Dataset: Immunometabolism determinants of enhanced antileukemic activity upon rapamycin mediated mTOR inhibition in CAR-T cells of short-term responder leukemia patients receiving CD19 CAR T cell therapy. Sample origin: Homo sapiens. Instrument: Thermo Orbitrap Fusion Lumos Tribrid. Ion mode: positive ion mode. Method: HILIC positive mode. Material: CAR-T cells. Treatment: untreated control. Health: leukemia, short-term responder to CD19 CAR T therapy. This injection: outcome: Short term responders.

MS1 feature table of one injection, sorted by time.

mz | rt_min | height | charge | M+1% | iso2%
162.0087 | 10.24 | 2.6e5 | - | - | -
95.0603 | 10.26 | 2.7e5 | - | - | -
228.0198 | 10.27 | 4.1e5 | - | - | -
210.9931 | 10.27 | 2.2e5 | - | - | -
129.0658 | 10.27 | 1.3e5 | - | - | -
229.0038 | 10.27 | 1.3e5 | - | - | -
86.0964 | 10.28 | 3.5e5 | - | - | -
102.0549 | 10.28 | 2.6e5 | - | - | -
139.1230 | 10.28 | 2.3e5 | - | - | -
332.0588 | 10.28 | 1.9e5 | - | - | -
91.0502 | 10.28 | 1.7e5 | - | - | -
122.0812 | 10.30 | 8.2e5 | - | - | -
182.0318 | 10.30 | 1.8e5 | - | - | -
280.9538 | 10.30 | 1.3e5 | - | - | -
257.0567 | 10.31 | 1.1e6 | 1 | 8 | 5
273.0306 | 10.31 | 8.1e5 | 1 | 9 | 10
165.0509 | 10.31 | 5.5e5 | - | - | -
297.0494 | 10.31 | 3.5e5 | - | - | -
199.9990 | 10.31 | 1.4e5 | - | - | -
204.0197 | 10.31 | 1.3e5 | - | - | -
81.0447 | 10.33 | 5.4e5 | - | - | -
158.0124 | 10.33 | 5.0e5 | - | - | -
139.9879 | 10.33 | 3.3e5 | - | - | -
252.0198 | 10.34 | 5.2e5 | 1 | 11 | -
157.9746 | 10.34 | 3.0e5 | - | - | -
175.0013 | 10.34 | 2.3e5 | - | - | -
85.0284 | 10.34 | 2.0e5 | - | - | -
194.1176 | 10.34 | 1.9e5 | - | - | -
154.0050 | 10.34 | 1.4e5 | - | - | -
663.4533 | 10.34 | 1.4e5 | - | - | -
136.0618 | 10.34 | 1.4e5 | - | - | -
130.1590 | 10.35 | 4.9e5 | - | - | -
128.0818 | 10.35 | 2.1e5 | - | - | -
159.9700 | 10.35 | 1.2e5 | - | - | -
120.9821 | 10.35 | 1.2e5 | - | - | -
124.0869 | 10.36 | 6.8e5 | - | - | -
141.0052 | 10.36 | 1.2e5 | - | - | -
200.0230 | 10.37 | 9.0e5 | 1 | 11 | -
200.9966 | 10.37 | 8.6e5 | 1 | 12 | 14
122.0812 | 10.37 | 7.7e5 | - | - | -
195.1227 | 10.37 | 6.3e5 | - | - | -
225.2075 | 10.37 | 5.6e5 | 1 | 14 | -
279.0387 | 10.37 | 2.0e5 | - | - | -
141.9834 | 10.37 | 1.4e5 | - | - | -
157.1084 | 10.37 | 1.4e5 | - | - | -
276.1013 | 10.38 | 1.1e6 | 1 | 11 | 5
131.1177 | 10.38 | 4.3e5 | - | - | -
151.0965 | 10.38 | 4.3e5 | - | - | -
721.5062 | 10.38 | 1.8e5 | - | - | -
353.2433 | 10.38 | 1.2e5 | - | - | -
314.0573 | 10.38 | 1.2e5 | - | - | -
83.0603 | 10.39 | 1.4e6 | - | - | -
247.0939 | 10.39 | 1.7e5 | - | - | -
97.9913 | 10.39 | 1.5e5 | - | - | -
98.9752 | 10.39 | 1.3e5 | - | - | -
118.0862 | 10.40 | 9.7e5 | - | - | -
219.0266 | 10.40 | 6.7e5 | - | - | -
242.0774 | 10.40 | 4.9e5 | - | - | -
329.1674 | 10.40 | 4.0e5 | - | - | -
79.1247 | 10.40 | 3.3e5 | - | - | -
224.1046 | 10.40 | 3.2e5 | - | - | -
307.1855 | 10.40 | 2.9e5 | - | - | -
349.2336 | 10.40 | 2.3e5 | - | - | -
187.0577 | 10.40 | 2.2e5 | - | - | -
244.0728 | 10.40 | 2.0e5 | - | - | -
162.9070 | 10.40 | 1.8e5 | - | - | -
239.1061 | 10.40 | 1.6e5 | - | - | -
114.0662 | 10.40 | 1.5e5 | - | - | -
295.0961 | 10.40 | 1.4e5 | - | - | -
265.1311 | 10.40 | 1.3e5 | - | - | -
208.1270 | 10.40 | 1.3e5 | - | - | -
288.2536 | 10.40 | 1.2e5 | - | - | -
187.1441 | 10.41 | 9.8e5 | - | - | -
125.1303 | 10.41 | 9.3e5 | - | - | -
298.0833 | 10.41 | 3.3e5 | 1 | 24 | -
246.0865 | 10.41 | 2.2e5 | - | - | -
107.9668 | 10.41 | 1.9e5 | - | - | -
186.0744 | 10.42 | 6.6e5 | - | - | -
359.1245 | 10.42 | 2.9e5 | - | - | -
393.1976 | 10.42 | 2.6e5 | - | - | -
430.1615 | 10.42 | 2.5e5 | - | - | -
127.1335 | 10.42 | 1.9e5 | - | - | -
83.0683 | 10.42 | 1.5e5 | - | - | -
264.0594 | 10.42 | 1.3e5 | - | - | -
287.1130 | 10.42 | 1.3e5 | - | - | -
142.9481 | 10.42 | 1.3e5 | - | - | -
274.0831 | 10.43 | 9.5e5 | - | - | -
133.9825 | 10.43 | 8.3e5 | - | - | -
410.0926 | 10.43 | 4.1e5 | - | - | -
180.9785 | 10.43 | 4.0e5 | - | - | -
95.0604 | 10.43 | 2.9e5 | - | - | -
128.9535 | 10.44 | 1.1e6 | - | - | -
226.9881 | 10.44 | 8.5e5 | - | - | -
262.9817 | 10.44 | 6.9e5 | - | - | -
202.9693 | 10.44 | 6.3e5 | - | - | -
296.0653 | 10.44 | 4.5e5 | - | - | -
292.9601 | 10.45 | 1.2e6 | - | - | -
333.1003 | 10.45 | 1.2e6 | - | - | -
366.9754 | 10.45 | 6.3e5 | - | - | -
116.0706 | 10.46 | 7.5e5 | - | - | -
160.0345 | 10.47 | 1.2e6 | - | - | -
456.9658 | 10.47 | 6.6e5 | - | - | -
324.0410 | 10.48 | 1.4e6 | - | - | -
720.5159 | 10.48 | 1.3e6 | - | - | -
761.5174 | 10.48 | 1.2e6 | - | - | -
244.9539 | 10.48 | 1.1e6 | - | - | -
843.5198 | 10.48 | 9.9e5 | - | - | -
75.4470 | 10.48 | 6.1e5 | - | - | -
84.5573 | 10.48 | 4.7e5 | - | - | -
638.5137 | 10.49 | 1.3e6 | - | - | -
597.5123 | 10.49 | 1.2e6 | - | - | -
884.0198 | 10.49 | 1.2e6 | 2 | 66 | -
664.9980 | 10.49 | 1.1e6 | - | - | -
283.0140 | 10.49 | 9.3e5 | - | - | -
75.4458 | 10.49 | 8.4e5 | - | - | -
108.2525 | 10.49 | 7.5e5 | - | - | -
87.7513 | 10.49 | 7.5e5 | - | - | -
128.7515 | 10.49 | 6.6e5 | - | - | -
87.7497 | 10.50 | 8.3e5 | - | - | -
108.2504 | 10.50 | 7.6e5 | - | - | -
264.3198 | 10.50 | 7.6e5 | - | - | -
146.0189 | 10.50 | 7.5e5 | - | - | -
128.7536 | 10.50 | 5.1e5 | - | - | -
173.0784 | 10.52 | 5.2e5 | - | - | -
584.9838 | 10.53 | 9.9e5 | - | - | -
543.9820 | 10.53 | 7.8e5 | - | - | -
721.0028 | 10.54 | 1.2e6 | - | - | -
292.9601 | 10.54 | 1.1e6 | - | - | -
374.9627 | 10.54 | 7.5e5 | - | - | -
538.9688 | 10.54 | 6.8e5 | - | - | -
226.9882 | 10.54 | 6.7e5 | - | - | -
662.0037 | 10.55 | 1.3e6 | - | - | -
744.0067 | 10.55 | 9.4e5 | - | - | -
366.9754 | 10.55 | 6.2e5 | - | - | -
644.9940 | 10.56 | 6.3e5 | - | - | -
253.9847 | 10.56 | 5.6e5 | - | - | -
202.9693 | 10.56 | 5.2e5 | - | - | -
562.9913 | 10.57 | 1.2e6 | - | - | -
545.9818 | 10.57 | 6.3e5 | - | - | -
268.0964 | 10.57 | 4.8e5 | - | - | -
127.0213 | 10.57 | 3.8e5 | - | - | -
627.9851 | 10.57 | 3.7e5 | - | - | -
359.1244 | 10.57 | 2.9e5 | - | - | -
170.9852 | 10.57 | 2.7e5 | - | - | -
185.9598 | 10.57 | 2.0e5 | - | - | -
430.1612 | 10.57 | 1.7e5 | - | - | -
349.9656 | 10.57 | 1.5e5 | - | - | -
420.0153 | 10.58 | 1.2e6 | - | - | -
441.9970 | 10.58 | 1.2e6 | - | - | -
251.0367 | 10.58 | 9.7e5 | - | - | -
398.0331 | 10.58 | 8.2e5 | - | - | -
143.0485 | 10.58 | 6.7e5 | - | - | -
610.9754 | 10.58 | 4.3e5 | - | - | -
108.0114 | 10.58 | 4.0e5 | - | - | -
140.1046 | 10.58 | 3.1e5 | - | - | -
273.0185 | 10.58 | 2.5e5 | - | - | -
427.9755 | 10.58 | 1.8e5 | - | - | -
118.1226 | 10.59 | 1.3e6 | - | - | -
104.9881 | 10.59 | 2.9e5 | - | - | -
280.9543 | 10.59 | 2.8e5 | - | - | -
362.9573 | 10.59 | 2.1e5 | - | - | -
356.9750 | 10.59 | 1.4e5 | - | - | -
327.9749 | 10.59 | 1.2e5 | - | - | -
74.0964 | 10.60 | 9.5e5 | - | - | -
280.9792 | 10.60 | 4.0e5 | - | - | -
291.9816 | 10.60 | 2.2e5 | - | - | -
357.9533 | 10.60 | 2.0e5 | - | - | -
209.9783 | 10.60 | 1.8e5 | - | - | -
106.0862 | 10.61 | 3.6e5 | - | - | -
362.9819 | 10.61 | 3.4e5 | - | - | -
215.9855 | 10.62 | 1.2e5 | - | - | -
217.1047 | 10.63 | 7.5e5 | 1 | 13 | -
247.0041 | 10.63 | 1.6e5 | - | - | -
329.0060 | 10.63 | 1.2e5 | - | - | -
133.9825 | 10.64 | 1.4e6 | - | - | -
297.9888 | 10.64 | 9.9e5 | 1 | 10 | -
180.9785 | 10.64 | 4.2e5 | - | - | -
271.9730 | 10.64 | 2.8e5 | - | - | -
147.9982 | 10.64 | 2.5e5 | - | - | -
379.9917 | 10.64 | 2.2e5 | - | - | -
312.0045 | 10.64 | 1.9e5 | - | - | -
262.9817 | 10.65 | 8.7e5 | - | - | -
192.0243 | 10.65 | 2.0e5 | - | - | -
274.0274 | 10.65 | 1.6e5 | - | - | -
155.9645 | 10.65 | 1.4e5 | - | - | -
106.0862 | 10.66 | 3.9e5 | - | - | -
86.0964 | 10.66 | 2.8e5 | - | - | -
162.0138 | 10.66 | 2.4e5 | - | - | -
164.9300 | 10.67 | 1.8e5 | - | - | -
333.9729 | 10.67 | 1.4e5 | - | - | -
74.0965 | 10.68 | 1.0e6 | - | - | -
256.0169 | 10.68 | 9.6e5 | 1 | 8 | -
181.0335 | 10.68 | 7.0e5 | - | - | -
338.0200 | 10.68 | 6.2e5 | - | - | -
420.0230 | 10.68 | 3.0e5 | - | - | -
195.9956 | 10.68 | 1.9e5 | - | - | -
302.9397 | 10.68 | 1.2e5 | - | - | -
353.0107 | 10.69 | 6.9e5 | - | - | -
299.9983 | 10.69 | 2.9e5 | - | - | -
285.0072 | 10.69 | 1.5e5 | - | - | -
228.9975 | 10.69 | 1.4e5 | - | - | -
340.0292 | 10.70 | 8.9e5 | - | - | -
325.0384 | 10.70 | 5.8e5 | - | - | -
336.0015 | 10.70 | 3.3e5 | - | - | -
249.0260 | 10.70 | 3.3e5 | - | - | -
491.0538 | 10.70 | 2.1e5 | - | - | -
278.0162 | 10.70 | 1.9e5 | - | - | -
466.0133 | 10.70 | 1.5e5 | - | - | -
506.0446 | 10.71 | 3.3e5 | 1 | 16 | -
314.0195 | 10.71 | 2.4e5 | - | - | -
335.0430 | 10.71 | 1.9e5 | - | - | -
303.0566 | 10.71 | 1.8e5 | - | - | -
152.0473 | 10.71 | 1.7e5 | - | - | -
484.0629 | 10.71 | 1.6e5 | - | - | -
663.4534 | 10.71 | 1.5e5 | 1 | 48 | -
371.1010 | 10.71 | 1.4e5 | 1 | 27 | -
357.0250 | 10.71 | 1.3e5 | - | - | -
628.0966 | 10.71 | 1.2e5 | - | - | -
102.1277 | 10.72 | 6.4e5 | - | - | -
124.0869 | 10.72 | 4.6e5 | - | - | -
325.2123 | 10.72 | 1.6e5 | - | - | -
462.0811 | 10.72 | 1.3e5 | - | - | -
74.0964 | 10.73 | 1.4e6 | - | - | -
106.0862 | 10.73 | 9.1e5 | 1 | 6 | -
125.1073 | 10.73 | 7.5e5 | - | - | -
243.0092 | 10.73 | 1.4e5 | - | - | -
145.0410 | 10.73 | 1.3e5 | - | - | -
471.0548 | 10.73 | 1.3e5 | - | - | -
81.0447 | 10.74 | 6.0e5 | - | - | -
166.0167 | 10.74 | 4.2e5 | - | - | -
665.0691 | 10.74 | 4.0e5 | 1 | 22 | -
130.1590 | 10.74 | 4.0e5 | - | - | -
332.0324 | 10.74 | 3.5e5 | - | - | -
310.0505 | 10.74 | 3.1e5 | - | - | -
122.0812 | 10.74 | 3.1e5 | - | - | -
182.9969 | 10.74 | 3.1e5 | - | - | -
202.0325 | 10.74 | 2.9e5 | - | - | -
305.0399 | 10.74 | 2.6e5 | - | - | -
173.1285 | 10.74 | 2.6e5 | - | - | -
359.1244 | 10.74 | 2.1e5 | - | - | -
449.0731 | 10.74 | 1.8e5 | - | - | -
480.0340 | 10.74 | 1.4e5 | - | - | -
643.0870 | 10.74 | 1.2e5 | - | - | -
477.0719 | 10.75 | 9.7e5 | 1 | 14 | -
118.0863 | 10.75 | 4.2e5 | - | - | -
327.0307 | 10.75 | 2.0e5 | - | - | -
308.9640 | 10.75 | 1.7e5 | - | - | -
498.0476 | 10.75 | 1.3e5 | - | - | -
520.0294 | 10.75 | 1.2e5 | - | - | -
687.0509 | 10.76 | 3.5e5 | - | - | -
349.0125 | 10.76 | 2.9e5 | - | - | -
202.2166 | 10.76 | 2.4e5 | - | - | -
370.9942 | 10.76 | 2.3e5 | - | - | -
288.9303 | 10.76 | 1.9e5 | - | - | -
621.1052 | 10.76 | 1.5e5 | - | - | -
451.0646 | 10.76 | 1.4e5 | - | - | -
429.0830 | 10.76 | 1.3e5 | - | - | -
204.9787 | 10.76 | 1.3e5 | - | - | -
158.1540 | 10.76 | 1.3e5 | - | - | -
241.0854 | 10.77 | 9.1e5 | 1 | 8 | -
263.0673 | 10.77 | 4.5e5 | - | - | -
285.0493 | 10.77 | 3.0e5 | - | - | -
354.0142 | 10.77 | 2.5e5 | - | - | -
252.0005 | 10.77 | 2.2e5 | - | - | -
286.9819 | 10.77 | 1.5e5 | - | - | -
273.9825 | 10.78 | 3.6e5 | - | - | -
439.9979 | 10.78 | 2.2e5 | - | - | -
200.0231 | 10.78 | 1.7e5 | - | - | -
142.9481 | 10.78 | 1.7e5 | - | - | -
328.9227 | 10.78 | 1.6e5 | - | - | -
412.9792 | 10.78 | 1.4e5 | - | - | -
437.0233 | 10.79 | 2.7e5 | - | - | -
435.0138 | 10.80 | 2.3e5 | - | - | -
395.0130 | 10.80 | 1.3e5 | - | - | -
247.0040 | 10.80 | 1.2e5 | - | - | -
162.9070 | 10.80 | 1.2e5 | - | - | -
351.0015 | 10.81 | 1.3e6 | 1 | 11 | -
262.9816 | 10.81 | 7.0e5 | 1 | 9 | -
433.0045 | 10.81 | 6.1e5 | 1 | 13 | -
353.0108 | 10.81 | 5.8e5 | - | - | -
344.9845 | 10.81 | 4.5e5 | 1 | 11 | 23
128.9535 | 10.81 | 4.5e5 | - | - | -
180.9785 | 10.81 | 3.9e5 | - | - | -
170.1003 | 10.81 | 2.9e5 | - | - | -
228.9974 | 10.81 | 2.7e5 | - | - | -
284.9724 | 10.81 | 2.2e5 | - | - | -
226.9880 | 10.81 | 1.9e5 | - | - | -
515.0071 | 10.81 | 1.8e5 | - | - | -
202.9693 | 10.81 | 1.8e5 | - | - | -
254.9828 | 10.81 | 1.7e5 | - | - | -
426.9877 | 10.81 | 1.7e5 | - | - | -
292.9599 | 10.81 | 1.6e5 | - | - | -
280.9543 | 10.81 | 1.4e5 | - | - | -
107.9668 | 10.81 | 1.4e5 | - | - | -
311.0007 | 10.81 | 1.2e5 | - | - | -
222.0051 | 10.81 | 1.2e5 | - | - | -
181.0335 | 10.82 | 6.8e5 | - | - | -
162.0087 | 10.82 | 2.5e5 | - | - | -
246.9635 | 10.82 | 1.8e5 | - | - | -
164.0070 | 10.82 | 1.3e5 | - | - | -
74.0964 | 10.83 | 1.2e6 | - | - | -
126.1364 | 10.83 | 6.6e5 | - | - | -
178.1227 | 10.83 | 1.2e5 | - | - | -
499.0538 | 10.84 | 1.1e6 | 1 | 15 | -
521.0355 | 10.84 | 1.0e6 | 1 | 15 | -
125.1073 | 10.84 | 5.7e5 | - | - | -
477.0718 | 10.84 | 4.5e5 | 1 | 34 | -
124.0869 | 10.84 | 4.4e5 | - | - | -
665.0691 | 10.84 | 2.1e5 | - | - | -
529.0800 | 10.86 | 7.1e5 | - | - | -
551.0619 | 10.86 | 5.2e5 | - | - | -
507.0978 | 10.86 | 4.1e5 | - | - | -
340.0784 | 10.86 | 1.8e5 | - | - | -
335.0656 | 10.86 | 1.4e5 | - | - | -
559.1062 | 10.87 | 5.8e5 | - | - | -
581.0883 | 10.87 | 4.3e5 | - | - | -
537.1245 | 10.87 | 3.6e5 | - | - | -
319.1010 | 10.87 | 2.8e5 | - | - | -
515.1425 | 10.87 | 2.5e5 | - | - | -
362.0608 | 10.87 | 1.7e5 | - | - | -
162.9978 | 10.87 | 1.5e5 | - | - | -
329.1571 | 10.87 | 1.3e5 | - | - | -
83.0604 | 10.88 | 1.3e6 | - | - | -
290.0783 | 10.88 | 6.7e5 | 1 | 12 | -
282.0269 | 10.88 | 2.6e5 | - | - | -
199.0534 | 10.88 | 2.4e5 | - | - | -
317.0083 | 10.88 | 1.8e5 | - | - | -
196.0460 | 10.89 | 1.3e6 | - | - | -
348.1239 | 10.89 | 1.1e6 | - | - | -
589.1329 | 10.89 | 9.5e5 | - | - | -
545.1691 | 10.89 | 9.4e5 | - | - | -
268.0962 | 10.89 | 9.3e5 | 1 | 11 | -
370.1057 | 10.89 | 7.9e5 | - | - | -
567.1508 | 10.89 | 7.0e5 | - | - | -
125.1073 | 10.89 | 6.6e5 | 1 | 10 | -
175.0673 | 10.89 | 6.0e5 | - | - | -
523.1870 | 10.89 | 4.9e5 | - | - | -
611.1146 | 10.89 | 4.8e5 | - | - | -
343.1102 | 10.89 | 4.5e5 | - | - | -
213.0232 | 10.89 | 4.5e5 | - | - | -
392.0879 | 10.89 | 3.9e5 | - | - | -
218.0279 | 10.89 | 2.3e5 | - | - | -
414.0697 | 10.89 | 2.1e5 | - | - | -
351.1314 | 10.89 | 2.1e5 | - | - | -
92.0369 | 10.89 | 2.0e5 | - | - | -
232.0590 | 10.89 | 2.0e5 | - | - | -
366.0083 | 10.89 | 1.9e5 | - | - | -
224.0701 | 10.89 | 1.8e5 | - | - | -
456.0869 | 10.89 | 1.8e5 | - | - | -
517.1698 | 10.89 | 1.7e5 | - | - | -
721.5060 | 10.89 | 1.7e5 | 1 | 42 | -
387.0736 | 10.89 | 1.7e5 | - | - | -
429.0679 | 10.89 | 1.7e5 | - | - | -
544.1658 | 10.89 | 1.6e5 | - | - | -
288.2536 | 10.89 | 1.6e5 | - | - | -
373.1133 | 10.89 | 1.5e5 | - | - | -
539.1524 | 10.89 | 1.4e5 | - | - | -
409.0656 | 10.89 | 1.4e5 | - | - | -
588.1298 | 10.89 | 1.4e5 | - | - | -
387.0839 | 10.89 | 1.3e5 | - | - | -
318.9564 | 10.89 | 1.2e5 | - | - | -
102.1277 | 10.90 | 6.7e5 | - | - | -
365.0919 | 10.90 | 3.3e5 | - | - | -
251.9697 | 10.90 | 1.7e5 | - | - | -
279.0522 | 10.90 | 1.7e5 | - | - | -
479.1117 | 10.91 | 1.1e6 | - | - | -
301.0343 | 10.91 | 5.0e5 | - | - | -
257.0546 | 10.91 | 1.7e5 | - | - | -
430.1619 | 10.91 | 1.4e5 | - | - | -
359.1244 | 10.92 | 2.1e5 | - | - | -
383.0370 | 10.92 | 1.2e5 | - | - | -
543.1504 | 10.93 | 1.4e6 | - | - | -
299.0438 | 10.93 | 2.8e5 | - | - | -
259.0725 | 10.95 | 7.6e5 | - | - | -
129.1022 | 10.95 | 5.9e5 | - | - | -
298.1553 | 10.95 | 5.9e5 | - | - | -
178.2883 | 10.95 | 4.1e5 | - | - | -
748.2751 | 10.95 | 3.4e5 | - | - | -
148.0427 | 10.95 | 2.3e5 | - | - | -
87.0916 | 10.95 | 1.7e5 | - | - | -
618.2358 | 10.96 | 5.9e5 | 2 | 86 | -
515.1595 | 10.96 | 5.0e5 | - | - | -
221.0955 | 10.96 | 3.9e5 | - | - | -
241.0959 | 10.96 | 3.1e5 | - | - | -
533.1245 | 10.96 | 2.7e5 | - | - | -
99.0907 | 10.96 | 2.3e5 | - | - | -
238.5996 | 10.96 | 2.0e5 | - | - | -
235.1808 | 10.96 | 2.0e5 | - | - | -
281.0543 | 10.96 | 1.7e5 | - | - | -
302.1147 | 10.96 | 4.6e5 | - | - | -
737.7861 | 10.96 | 4.0e5 | - | - | -
195.0797 | 10.96 | 3.7e5 | - | - | -
342.1691 | 10.96 | 3.7e5 | - | - | -
475.1891 | 10.96 | 3.6e5 | - | - | -
451.1889 | 10.96 | 3.5e5 | - | - | -
157.1335 | 10.96 | 3.4e5 | - | - | -
497.1713 | 10.96 | 3.4e5 | - | - | -
279.0989 | 10.96 | 3.1e5 | - | - | -
269.0805 | 10.96 | 2.8e5 | - | - | -
97.0760 | 10.96 | 2.8e5 | - | - | -
